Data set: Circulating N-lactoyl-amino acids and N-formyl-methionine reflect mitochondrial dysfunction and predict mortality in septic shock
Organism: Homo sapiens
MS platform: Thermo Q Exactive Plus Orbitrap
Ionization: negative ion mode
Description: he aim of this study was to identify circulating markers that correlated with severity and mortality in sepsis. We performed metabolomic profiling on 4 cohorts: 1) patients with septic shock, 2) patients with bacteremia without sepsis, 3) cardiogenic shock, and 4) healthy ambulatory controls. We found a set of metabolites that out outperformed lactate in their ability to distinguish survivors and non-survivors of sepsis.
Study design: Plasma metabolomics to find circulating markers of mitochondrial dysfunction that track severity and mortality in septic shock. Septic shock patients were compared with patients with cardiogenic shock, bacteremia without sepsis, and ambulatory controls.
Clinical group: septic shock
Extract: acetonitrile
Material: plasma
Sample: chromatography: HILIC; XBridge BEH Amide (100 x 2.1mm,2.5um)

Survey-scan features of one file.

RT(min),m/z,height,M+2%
2.62,305.161,1.6e5,-
2.62,547.203,1.6e5,-
2.62,263.078,1.4e5,-
2.62,82.261,1.4e5,-
2.62,193.035,1.3e5,-
2.62,357.183,1.3e5,-
2.62,507.224,1.2e5,-
2.62,309.207,1.2e5,-
2.62,542.243,1.2e5,-
2.62,465.143,1.1e5,-
2.62,74.025,1.0e5,-
2.62,407.112,9.8e4,-
2.62,180.034,9.6e4,-
2.62,880.270,9.5e4,-
2.62,178.099,8.2e4,-
2.62,658.335,6.7e4,-
2.62,161.056,6.3e4,-
2.62,447.132,6.1e4,-
2.64,407.280,2.6e5,-
2.64,112.004,1.6e5,-
2.64,487.238,1.4e5,-
2.64,173.082,1.3e5,-
2.64,214.145,1.2e5,-
2.64,245.093,1.1e5,-
2.64,370.128,1.1e5,-
2.64,582.139,8.5e4,-
2.64,445.228,7.5e4,-
2.64,190.033,7.5e4,-
2.64,119.046,5.3e4,-
2.66,88.012,1.1e6,-
2.66,170.997,9.7e5,-
2.66,451.159,6.4e5,-
2.66,858.287,4.5e5,14
2.66,89.016,3.1e5,-
2.66,818.470,2.3e5,-
2.66,89.013,2.2e5,-
2.66,143.035,2.0e5,-
2.66,369.235,1.9e5,-
2.66,92.023,1.8e5,-
2.66,219.124,1.7e5,-
2.66,369.083,1.3e5,-
2.66,213.017,1.2e5,-
2.66,117.070,1.1e5,-
2.66,323.019,9.5e4,-
2.66,97.265,8.9e4,-
2.66,164.002,8.3e4,-
2.66,87.036,7.0e4,-
2.66,494.285,5.8e4,-
2.66,87.000,4.5e4,-
2.68,85.005,1.1e6,-
2.68,761.301,9.1e5,-
2.68,99.009,3.8e5,-
2.68,117.013,2.3e5,-
2.68,865.314,1.6e5,-
2.68,86.982,1.2e5,-
2.68,524.101,1.1e5,-
2.68,763.307,9.9e4,-
2.68,136.052,8.2e4,-
2.68,221.563,7.4e4,-
2.68,161.082,5.9e4,-
2.68,329.001,5.4e4,-
2.70,82.149,6.5e5,-
2.70,210.044,4.2e5,-
2.70,82.261,2.2e5,-
2.70,117.050,2.1e5,-
2.70,85.030,1.9e5,-
2.70,137.036,1.4e5,-
2.70,289.002,9.4e4,-
2.70,613.237,8.5e4,-
2.70,82.372,6.0e4,-
2.70,194.906,3.9e4,-
2.71,337.130,8.0e5,-
2.71,117.051,5.3e5,-
2.71,96.970,2.4e5,-
2.71,165.092,2.1e5,-
2.71,96.009,2.0e5,-
2.71,122.976,1.4e5,-
2.71,95.014,6.8e4,-
2.71,98.967,6.7e4,-
2.71,496.208,6.5e4,-
2.73,570.342,1.7e5,-
2.73,368.925,1.2e5,-
2.73,119.062,1.2e5,-
2.73,369.242,7.6e4,-
2.73,243.105,7.0e4,-
2.73,183.061,5.4e4,-
2.73,122.025,5.1e4,-
2.75,197.022,1.7e5,-
2.75,117.042,1.4e5,-
2.75,118.041,1.4e5,-
2.75,125.036,7.1e4,-
2.75,166.027,7.0e4,-
2.75,104.026,4.1e4,-
2.77,73.030,6.3e5,-
2.77,99.009,6.0e5,-
2.77,133.051,5.5e5,-
2.77,117.051,5.5e5,-
2.77,110.036,4.9e5,-
2.77,92.035,3.0e5,-
2.77,128.035,2.4e5,-
2.77,531.208,2.2e5,-
2.77,227.087,1.8e5,-
2.77,495.204,1.6e5,-
2.77,449.082,8.6e4,-
2.77,743.331,8.0e4,-
2.77,199.019,7.9e4,-
2.77,349.243,6.5e4,-
2.77,322.093,6.2e4,-
2.77,247.032,4.9e4,-
2.77,154.062,4.6e4,-
2.77,213.150,3.5e4,-
2.79,117.059,6.3e5,87
2.79,161.046,5.0e5,-
2.79,89.025,4.9e5,-
2.79,71.050,4.0e5,-
2.79,258.992,9.4e4,-
2.79,117.073,8.5e4,-
2.79,204.051,7.2e4,-
2.79,258.044,5.9e4,-
2.79,233.104,4.4e4,-
2.79,84.029,4.3e4,-
2.79,639.313,4.0e4,-
2.81,469.081,3.5e5,-
2.81,117.098,2.6e5,-
2.81,125.025,1.0e5,-
2.81,210.088,6.0e4,-
2.81,94.005,4.1e4,-
2.83,117.052,5.6e5,-
2.83,103.004,3.4e5,-
2.83,257.078,2.6e5,-
2.83,279.109,2.4e5,-
2.83,249.062,1.6e5,-
2.83,117.070,1.6e5,-
2.83,482.163,1.5e5,-
2.83,627.241,1.4e5,-
2.83,252.072,1.2e5,-
2.83,117.040,9.3e4,-
2.83,207.051,6.0e4,-
2.83,529.240,3.6e4,-
2.85,117.060,6.7e5,8
2.85,143.108,6.6e5,-
2.85,117.052,6.1e5,-
2.85,159.078,3.4e5,-
2.85,724.274,3.3e5,-
2.85,196.048,2.7e5,-
2.85,199.059,2.3e5,-
2.85,479.153,2.2e5,-
2.85,566.211,2.1e5,-
2.85,235.119,1.7e5,-
2.85,172.022,1.3e5,-
2.85,205.035,1.1e5,-
2.85,370.140,1.1e5,-
2.85,558.199,7.3e4,-
2.85,74.025,7.1e4,-
2.85,219.099,6.8e4,-
2.85,295.103,5.9e4,-
2.85,163.061,5.9e4,-
2.85,229.002,5.8e4,-
2.85,363.076,4.8e4,-
2.85,156.998,4.4e4,-
2.85,157.062,4.1e4,-
2.85,113.061,4.1e4,-
2.85,153.042,3.9e4,-
2.85,108.020,3.9e4,-
2.85,84.592,3.4e4,-
2.87,83.025,8.4e5,-
2.87,473.167,1.5e5,-
2.87,200.017,1.5e5,-
2.87,197.007,1.1e5,-
2.87,487.219,1.1e5,-
2.87,509.201,7.3e4,-
2.87,157.051,6.6e4,-
2.87,203.027,6.0e4,-
2.87,281.124,5.5e4,-
2.87,97.265,5.2e4,-
2.87,780.289,4.5e4,-
2.87,514.302,4.3e4,-
2.87,294.056,4.2e4,-
2.89,169.012,1.6e5,-
2.89,84.009,1.5e5,-
2.89,87.012,1.2e5,-
2.89,99.045,9.4e4,-
2.89,135.971,6.0e4,-
2.89,234.976,3.6e4,-
2.89,977.255,3.4e4,-
2.91,91.030,2.7e5,-
2.91,369.081,1.5e5,-
2.91,227.054,1.0e5,-
2.91,90.010,7.9e4,-
2.91,86.982,6.0e4,-
2.91,491.124,5.6e4,-
2.91,89.991,5.3e4,-
2.91,167.035,5.1e4,-
2.91,595.386,4.9e4,-
2.91,520.150,4.8e4,-
2.91,282.048,3.8e4,-
2.91,130.041,3.7e4,-
2.91,233.155,3.5e4,-
2.93,300.040,2.9e5,-
2.93,93.010,1.6e5,-
